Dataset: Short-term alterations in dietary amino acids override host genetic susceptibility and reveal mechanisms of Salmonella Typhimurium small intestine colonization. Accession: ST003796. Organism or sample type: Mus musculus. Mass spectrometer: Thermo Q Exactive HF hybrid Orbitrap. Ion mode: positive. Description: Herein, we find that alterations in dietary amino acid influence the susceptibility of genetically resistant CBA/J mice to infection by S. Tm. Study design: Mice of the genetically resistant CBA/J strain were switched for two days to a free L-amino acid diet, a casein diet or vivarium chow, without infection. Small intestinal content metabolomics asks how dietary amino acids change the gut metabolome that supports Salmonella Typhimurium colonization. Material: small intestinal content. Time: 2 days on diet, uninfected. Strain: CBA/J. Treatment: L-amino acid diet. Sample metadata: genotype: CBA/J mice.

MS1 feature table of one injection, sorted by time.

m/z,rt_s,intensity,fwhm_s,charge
182.9624,623,1.4e6,3,-
314.9531,623,4.7e5,6,-
411.9237,623,3.9e5,5,-
183.9632,623,3.6e5,6,1
226.9872,623,3.5e5,7,-
297.9432,623,3.4e5,5,-
165.0509,623,3.2e5,10,-
91.5427,623,3.1e5,6,-
378.9956,624,1.1e6,6,1
283.0260,624,1.0e6,7,1
192.0618,624,9.5e5,9,1
115.0043,624,5.5e5,11,-
268.0134,624,5.3e5,7,-
311.9717,624,4.1e5,7,-
412.9200,624,4.1e5,5,-
269.9483,624,3.8e5,6,1
310.9747,624,3.7e5,6,1
341.9642,624,3.1e5,4,1
225.9865,624,2.9e6,7,1
243.0002,624,1.4e6,7,-
355.9796,624,1.3e6,6,1
309.9742,624,1.0e6,6,-
410.9229,624,8.0e5,6,-
424.9553,624,7.4e5,5,-
124.0411,624,5.4e5,2,-
382.9279,624,4.2e5,6,-
94.5459,624,3.7e5,6,-
497.9093,624,3.2e5,6,-
224.9897,624,2.6e6,7,1
73.5318,624,1.7e6,5,-
423.9545,624,1.4e6,6,-
268.9477,624,1.0e6,6,-
296.9426,624,9.5e5,6,-
83.0379,624,6.0e5,1,-
200.9730,624,5.9e5,6,-
270.9453,624,4.1e5,5,1
184.9599,624,4.0e5,6,-
298.9401,624,4.0e5,5,-
224.9924,624,3.8e5,7,-
286.9583,624,3.4e5,5,1
74.0964,625,3.4e6,1,-
94.0453,625,2.3e6,8,-
425.9515,625,6.8e5,6,-
498.9054,625,3.3e5,6,-
426.9529,625,3.2e5,5,-
82.0143,625,1.8e6,6,1
269.0104,625,5.6e5,7,1
154.0361,625,5.2e5,9,-
496.9084,625,4.4e5,6,-
173.0408,625,3.3e5,9,1
100.0245,625,3.2e5,9,-
156.0309,625,9.5e5,10,1
109.0246,625,8.7e5,9,1
171.0434,625,7.7e5,10,-
132.0142,625,7.6e5,6,1
146.0299,625,7.5e5,11,1
83.5363,625,6.7e5,6,-
357.9770,625,4.8e5,7,-
150.0513,625,4.2e5,10,1
170.0466,625,7.4e5,9,-
129.0212,626,1.2e6,1,-
125.0379,626,5.5e5,8,-
315.6875,626,3.2e5,6,2
83.0380,626,4.7e5,6,-
267.0193,626,4.4e5,4,-
153.0393,627,6.1e5,4,-
151.0319,628,3.6e5,6,-
74.0964,629,3.4e6,2,-
331.1348,630,1.2e6,16,-
316.9773,630,4.5e5,5,1
202.9971,630,1.5e6,5,1
82.5376,631,1.5e6,2,-
153.0394,631,3.5e5,3,-
74.0964,631,3.2e6,2,-
118.0861,632,7.8e5,4,-
458.1502,632,3.2e5,11,-
74.0964,632,3.3e6,2,-
74.0964,634,3.3e6,3,-
74.0964,635,3.0e6,2,-
162.0761,635,5.4e5,5,-
125.9862,636,3.5e5,25,-
310.1631,636,3.2e5,2,-
118.0862,637,9.6e5,8,-
310.1632,638,4.1e5,2,-
291.1550,638,1.1e6,8,1
77.2898,638,4.2e5,8,-
102.1278,638,3.3e5,7,-
74.0964,639,3.4e6,3,-
273.1444,639,6.6e5,8,1
310.1631,639,3.9e5,3,-
293.1355,639,1.3e6,6,1
331.1474,639,1.2e6,6,1
162.0761,639,5.3e5,1,-
479.2899,640,1.3e6,5,2
353.2181,640,4.8e5,6,1
414.1617,640,3.6e5,6,1
146.1652,641,5.5e5,7,-
584.8013,641,6.0e5,5,2
118.0861,642,9.7e5,8,-
162.0761,642,5.3e5,2,-
383.2287,643,4.4e5,10,-
516.3253,643,6.1e5,6,1
162.0761,643,5.5e5,2,-
286.6919,643,3.4e5,5,2
156.5927,644,6.7e5,5,-
258.6663,644,4.4e5,7,2
434.2132,644,9.3e5,6,1
74.0964,644,3.1e6,2,-
313.1810,644,4.5e5,6,1
329.2181,644,8.1e5,7,-
325.1604,646,5.7e5,8,-
102.1278,646,3.5e5,11,-
338.1747,646,2.0e6,27,-
497.2150,646,3.0e5,5,1
381.2242,647,1.4e6,6,1
146.1652,648,1.8e6,1,-
357.2242,648,5.7e5,6,-
319.1327,648,1.7e6,22,-
294.1545,648,3.2e5,10,1
282.1182,649,5.9e5,9,1
175.1190,649,3.8e5,30,-
268.1026,649,3.7e5,14,-
146.1652,649,2.4e6,1,-
465.2743,649,1.1e6,5,2
85.0288,649,3.2e5,6,-
328.1388,649,5.7e5,8,1
280.1390,649,5.7e5,9,-
312.1109,649,3.0e5,7,1
278.1233,649,1.2e6,12,-
487.1655,649,6.0e5,6,1
325.1127,649,5.4e5,6,-
300.1189,649,3.4e5,21,-
505.1760,650,9.4e5,6,1
1008.3605,650,7.7e5,7,1
76.0267,650,7.3e5,6,-
667.2287,650,1.4e6,9,1
690.2141,650,5.1e5,11,-
481.2138,650,4.1e5,17,1
470.2344,650,4.0e5,18,-
797.9071,650,3.0e5,6,1
480.1822,650,2.4e6,9,-
522.2026,650,3.6e5,6,-
481.1857,651,4.6e5,8,1
129.1385,651,5.2e5,3,-
689.2106,652,1.8e6,11,-
129.1385,652,5.5e5,1,-
74.0964,653,3.3e6,1,-
493.2927,653,9.0e5,6,1
486.2850,654,1.5e6,6,1
493.7944,654,4.4e5,5,-
486.7866,655,7.1e5,6,-
129.1385,655,6.7e5,2,-
370.0734,655,6.5e5,6,1
355.2085,655,8.5e5,7,1
414.7138,656,1.1e6,6,2
372.2603,656,9.6e5,8,1
74.0964,656,3.4e6,2,-
118.0861,656,9.7e5,13,-
443.2973,657,7.2e5,7,1
514.3345,658,6.2e5,6,1
102.1278,658,3.4e5,77,-
438.2080,658,3.2e6,16,1
473.3078,658,7.3e5,7,-
125.9862,658,6.9e5,21,-
237.1576,659,3.2e5,7,-
147.1685,660,5.0e5,11,-
336.1874,660,3.2e5,15,-
162.0761,660,5.9e5,17,-
147.1686,661,4.4e5,1,-
74.0964,661,3.1e6,1,-
147.1685,662,4.6e5,2,-
125.9862,662,8.4e5,2,-
479.2772,663,4.2e5,6,2
117.8024,663,3.4e5,13,-
74.0964,663,3.4e6,3,-
385.2191,663,8.6e5,4,1
147.1690,663,3.7e5,1,-
473.2234,664,1.9e6,11,-
452.2236,664,5.1e5,6,-
883.4392,664,3.1e5,6,2
125.9862,664,9.2e5,1,-
346.2446,664,6.8e5,4,-
162.0761,664,6.1e5,3,-
129.1385,664,5.7e5,1,-
494.2036,665,6.5e5,9,1
723.7050,665,3.2e5,7,-
74.0964,665,3.4e6,3,-
125.9862,665,9.6e5,1,-
412.2301,665,3.5e5,3,1
413.2128,666,8.1e5,8,1
246.1335,666,5.8e5,24,-
493.2001,666,3.1e6,9,-
125.9862,666,2.9e6,1,-
605.3614,666,5.1e5,3,1
275.2077,666,2.2e6,2,1
619.3770,666,5.2e5,3,1
84.9601,666,2.4e6,1,-
118.0861,666,8.0e5,1,-
303.1844,666,7.8e5,5,2
723.3707,666,3.2e5,6,1
74.0964,667,2.9e6,1,-
310.1921,667,1.9e6,6,2
143.9969,667,3.2e6,1,-
118.0862,668,8.2e5,6,-
90.5262,668,1.4e6,2,-
129.1386,668,5.1e5,10,-
74.0964,669,3.1e6,4,-
70.0126,669,5.0e5,2,-
102.0339,669,4.9e5,2,-
129.9810,669,2.1e6,3,-
129.9792,669,1.1e6,3,-
255.0862,669,7.1e5,10,2
282.9049,670,3.0e5,10,-
218.9105,670,6.0e5,6,-
385.9018,670,3.3e6,6,1
74.0964,670,3.1e6,5,-
90.5262,670,1.9e6,3,-
81.5211,670,1.4e6,6,-
171.0077,670,1.3e6,8,-
97.9915,670,1.1e6,8,-
102.0339,670,6.3e5,2,-
208.0394,670,4.9e5,7,-
102.9703,670,4.7e5,8,-
362.8858,671,6.9e5,6,1
515.8599,671,4.7e5,7,-
79.0182,671,3.1e5,7,-
232.9282,671,2.0e6,6,1
474.8333,671,1.7e6,6,1
509.1654,671,1.7e6,13,-
88.9530,671,6.8e5,8,-
70.0126,671,6.0e5,6,-
403.9124,671,4.2e5,6,-
273.9546,671,2.0e6,6,1
126.9895,671,1.7e6,8,-
604.7911,671,6.4e5,7,1
185.0234,671,2.5e6,6,-
129.9811,671,2.2e6,4,1
296.9706,671,2.2e6,6,-
168.0162,671,1.4e6,5,-
171.0057,671,5.7e5,8,1
259.9367,672,5.8e5,6,-
99.5313,672,4.3e5,8,-
639.1230,672,3.2e5,14,1
510.1688,672,3.4e5,12,-
596.1706,673,1.0e6,4,2
102.0339,673,4.9e5,2,-
615.1440,673,3.9e5,4,1
162.0761,673,5.2e5,3,-
116.0705,674,3.2e5,9,-
118.0861,674,7.9e5,2,-
102.0339,674,4.1e5,3,-
134.0812,674,3.2e5,81,-
74.0964,676,3.0e6,1,-
90.5262,676,7.7e5,3,-
74.0964,677,3.1e6,4,-
118.0862,677,8.5e5,8,-
243.6553,677,5.0e5,6,2
162.0761,679,5.5e5,9,-
74.0964,681,2.8e6,1,-
84.9601,682,2.7e6,2,-
167.0129,683,2.4e6,4,-
499.2245,683,3.1e5,13,-
74.0964,684,2.8e6,2,-
74.0964,685,2.8e6,4,-
162.0762,686,5.1e5,5,-
426.2584,687,3.6e5,7,2
74.0964,688,2.7e6,1,-
84.9601,688,1.5e6,12,-
74.0964,689,2.9e6,2,-
125.9863,690,2.7e6,2,-
118.0862,692,9.1e5,12,-
74.0964,694,2.9e6,5,-
162.0761,694,5.4e5,11,-
146.1652,694,9.0e5,1,-
419.2611,694,5.7e5,6,-
577.6166,694,1.2e6,7,3
865.9209,694,3.9e5,7,2
677.1969,694,3.7e5,5,2
74.0964,695,2.9e6,2,-
493.2004,695,1.4e6,12,-
167.0129,695,8.8e5,3,-
125.9863,699,1.7e6,2,-
74.0964,699,2.8e6,1,-
167.0129,700,7.3e5,3,-
118.0862,700,9.1e5,9,-
74.0964,701,3.0e6,4,-
167.0129,703,6.2e5,8,-
846.3082,703,5.9e5,5,1
162.0762,703,5.5e5,3,-
851.2637,703,3.0e5,5,1
134.0812,703,3.1e5,14,-
308.2180,703,3.9e5,19,-
74.0964,704,2.9e6,3,-
125.9863,704,1.2e6,2,-
74.0964,705,2.7e6,2,-
118.0862,705,8.6e5,2,-
74.0964,706,2.8e6,2,-
74.0964,707,2.8e6,1,-
74.0964,708,2.8e6,2,-
162.0762,708,5.2e5,6,-
74.0964,710,2.8e6,1,-
615.6308,710,3.3e5,7,1
125.9863,710,1.0e6,2,-
118.0862,711,8.8e5,2,-
615.9651,711,3.3e5,7,-
167.0129,711,4.9e5,3,-
134.0812,711,3.0e5,6,-
74.0964,712,3.0e6,4,-
74.0964,712,2.8e6,1,-
125.9862,713,1.0e6,3,-
758.2234,713,4.2e5,6,2
118.0862,713,8.8e5,2,-
74.0964,714,2.6e6,1,-
162.0761,714,5.5e5,6,-
84.9601,714,4.2e5,2,-
74.0964,715,2.9e6,2,-
125.9862,715,9.2e5,2,-
146.1652,715,4.7e5,6,-
134.0812,715,3.1e5,3,-
118.0862,716,8.7e5,1,-
84.9601,716,3.9e5,11,-
74.0964,717,2.8e6,2,-
655.2530,718,3.5e5,25,1
125.9861,718,8.2e5,2,-
162.0761,718,5.2e5,1,-
74.0964,718,2.9e6,2,-
118.0862,720,9.0e5,2,-
74.0964,720,3.0e6,1,-
118.0862,721,8.5e5,3,-
74.0964,721,2.8e6,1,-
146.1652,722,4.0e5,5,-
74.0964,723,2.7e6,1,-
74.0964,723,2.6e6,1,-
162.0761,724,5.1e5,3,-
134.0812,724,3.0e5,3,-
118.0862,726,9.1e5,3,-
146.1652,727,3.6e5,2,-
74.0964,727,2.9e6,4,-
162.0761,727,5.4e5,3,-
125.9862,728,7.4e5,3,-
84.9601,728,3.1e5,2,-
633.2710,728,2.7e6,6,1
118.0861,728,9.6e5,2,-
338.1747,728,5.0e5,9,-
134.0812,728,3.2e5,3,-
471.2183,728,1.2e6,7,1
282.1182,728,4.4e5,8,1
309.1654,729,1.7e6,8,1
328.1388,729,5.0e5,8,1
839.2494,729,4.6e5,6,2
280.1390,729,4.5e5,8,-
118.0861,729,9.2e5,3,-
278.1233,729,8.9e5,8,1
125.9862,729,7.4e5,4,-
146.1652,729,4.0e5,33,-
74.0964,730,2.8e6,1,-
167.0128,730,3.1e5,1,-
74.0964,730,2.6e6,1,-
134.0812,731,3.4e5,10,-
74.0964,732,2.8e6,1,-
167.0128,732,3.3e5,1,-
162.0761,732,5.5e5,2,-
74.0964,733,2.7e6,2,-
74.0964,734,2.5e6,1,-
74.0964,734,2.8e6,3,-
118.0861,736,9.1e5,3,-
74.0964,738,2.5e6,1,-
134.0812,740,3.2e5,2,-
74.0964,740,2.7e6,2,-
162.0761,740,5.5e5,6,-
74.0964,741,2.6e6,2,-
162.0761,742,5.8e5,5,-
134.0811,742,3.4e5,2,-
278.1234,743,1.2e6,7,1
116.0705,743,3.6e5,33,-
74.0964,743,2.8e6,3,-
309.1655,743,1.9e6,8,1
294.1545,743,3.9e5,6,1
312.1109,743,3.1e5,6,-
282.1182,743,6.6e5,7,-
471.2184,744,1.2e6,6,1
918.3290,744,1.2e6,5,2
118.0861,744,1.0e6,4,-
328.1389,744,7.9e5,6,1
280.1390,744,6.6e5,6,-
920.2758,744,3.9e5,7,2
134.0812,744,3.6e5,11,-
74.0964,744,2.8e6,3,-
923.2841,745,3.3e5,9,-
125.9862,745,5.9e5,1,-
74.0964,746,2.6e6,2,-
118.0861,746,9.3e5,3,-
125.9862,746,6.1e5,3,-
162.0761,746,5.8e5,5,-
74.0964,747,2.7e6,2,-
74.0964,750,2.5e6,2,-
125.9862,751,5.7e5,4,-
74.0964,751,2.7e6,4,-
118.0862,752,9.7e5,2,-
118.0861,753,9.6e5,4,-
